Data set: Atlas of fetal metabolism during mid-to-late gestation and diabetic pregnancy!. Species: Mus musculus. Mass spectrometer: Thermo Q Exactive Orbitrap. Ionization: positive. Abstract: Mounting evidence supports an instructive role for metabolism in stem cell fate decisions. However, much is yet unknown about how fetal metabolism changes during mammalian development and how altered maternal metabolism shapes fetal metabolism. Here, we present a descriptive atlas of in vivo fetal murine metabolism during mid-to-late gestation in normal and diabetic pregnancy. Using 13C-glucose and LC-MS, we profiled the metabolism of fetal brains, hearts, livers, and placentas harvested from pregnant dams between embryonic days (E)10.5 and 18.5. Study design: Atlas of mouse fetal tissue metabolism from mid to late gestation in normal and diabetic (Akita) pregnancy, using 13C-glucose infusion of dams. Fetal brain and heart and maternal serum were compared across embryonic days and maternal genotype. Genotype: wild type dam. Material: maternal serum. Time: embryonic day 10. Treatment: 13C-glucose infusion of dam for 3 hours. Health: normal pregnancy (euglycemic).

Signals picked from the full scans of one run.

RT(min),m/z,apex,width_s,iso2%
6.03,871.6258,3.8e4,22,-
6.03,187.1433,3.6e4,19,-
6.03,255.1327,2.6e4,16,-
6.03,273.1069,2.1e4,16,-
6.03,498.2785,2.1e4,16,-
6.09,116.0756,3.4e5,25,-
6.09,229.1536,2.6e5,26,-
6.09,968.4715,1.4e5,22,-
6.09,970.1405,1.4e5,35,-
6.09,226.0440,1.2e5,22,-
6.09,147.0435,1.1e5,16,-
6.09,123.0438,8.6e4,19,-
6.09,286.1746,8.6e4,25,-
6.09,144.0646,6.9e4,19,-
6.09,873.6277,6.2e4,32,-
6.09,119.0488,6.2e4,22,-
6.09,972.3674,5.9e4,32,-
6.09,971.5876,5.3e4,42,-
6.09,445.1624,4.3e4,42,-
6.09,157.0966,4.1e4,45,-
6.09,290.1584,4.0e4,19,-
6.09,297.1431,3.5e4,16,-
6.09,968.1378,3.4e4,39,-
6.09,748.2260,3.2e4,22,-
6.09,190.1429,2.5e4,22,-
6.14,279.0996,2.5e5,19,-
6.14,143.0810,2.3e5,22,-
6.14,90.0552,1.9e5,26,-
6.14,254.1223,1.5e5,22,-
6.14,393.1669,1.4e5,26,-
6.14,204.0623,1.4e5,19,-
6.14,314.1330,1.2e5,19,-
6.14,236.1229,7.9e4,22,-
6.14,874.8301,7.7e4,26,-
6.14,968.2470,7.3e4,29,-
6.14,971.8101,6.4e4,32,-
6.14,873.3254,5.8e4,32,-
6.14,873.5277,5.7e4,45,-
6.14,875.7317,5.5e4,39,-
6.14,133.0768,5.4e4,22,-
6.14,363.1532,5.0e4,13,-
6.14,797.2459,4.7e4,22,-
6.14,171.0158,4.5e4,19,-
6.14,266.1223,3.9e4,42,-
6.14,133.0547,3.9e4,13,-
6.14,217.1173,3.6e4,22,-
6.14,180.0681,3.2e4,19,-
6.14,183.0774,2.3e4,13,-
6.14,208.1899,2.2e4,104,-
6.20,162.0593,1.6e5,16,-
6.20,160.1243,1.2e5,19,-
6.20,971.4763,1.0e5,29,-
6.20,160.0811,9.2e4,13,-
6.20,968.3576,8.8e4,22,-
6.20,876.8352,8.1e4,32,-
6.20,175.0572,6.7e4,22,-
6.20,971.2542,6.3e4,29,-
6.20,160.1590,6.1e4,22,-
6.20,231.0618,6.1e4,19,-
6.20,974.3720,5.4e4,22,-
6.20,877.0375,5.2e4,32,-
6.20,973.9253,4.9e4,22,-
6.20,133.0786,4.1e4,22,-
6.20,301.0814,4.1e4,13,-
6.20,871.8246,3.8e4,45,-
6.20,973.8123,3.6e4,36,-
6.20,182.0144,3.3e4,29,-
6.20,874.0271,2.5e4,32,-
6.20,178.0347,1.9e4,45,-
6.20,434.3323,1.6e4,55,-
6.25,160.1531,3.6e5,13,-
6.25,160.1858,3.5e5,19,-
6.25,160.1388,1.9e5,16,-
6.25,970.9201,1.5e5,35,-
6.25,161.1298,1.5e5,19,-
6.25,219.0966,8.7e4,26,-
6.25,212.0580,8.6e4,64,-
6.25,874.9303,8.2e4,22,-
6.25,212.1252,8.1e4,10,-
6.25,875.1308,7.4e4,29,-
6.25,875.0293,6.8e4,35,-
6.25,182.0533,6.7e4,16,-
6.25,365.1725,6.1e4,13,-
6.25,973.1465,5.9e4,16,-
6.25,182.1058,5.2e4,29,-
6.25,122.0663,4.3e4,13,-
6.25,122.0953,4.2e4,19,-
6.25,206.0440,3.7e4,29,-
6.25,232.1171,3.7e4,26,-
6.25,973.0331,3.5e4,26,-
6.25,973.2538,3.2e4,39,-
6.25,311.0201,2.9e4,45,-
6.25,186.1482,2.3e4,92,-
6.25,166.0968,2.0e4,45,-
6.25,171.0990,1.9e4,36,-
6.30,163.1090,2.6e5,19,-
6.30,188.0345,2.0e5,16,-
6.30,250.0498,1.8e5,55,-
6.30,875.2306,1.2e5,16,-
6.30,876.7343,9.8e4,29,-
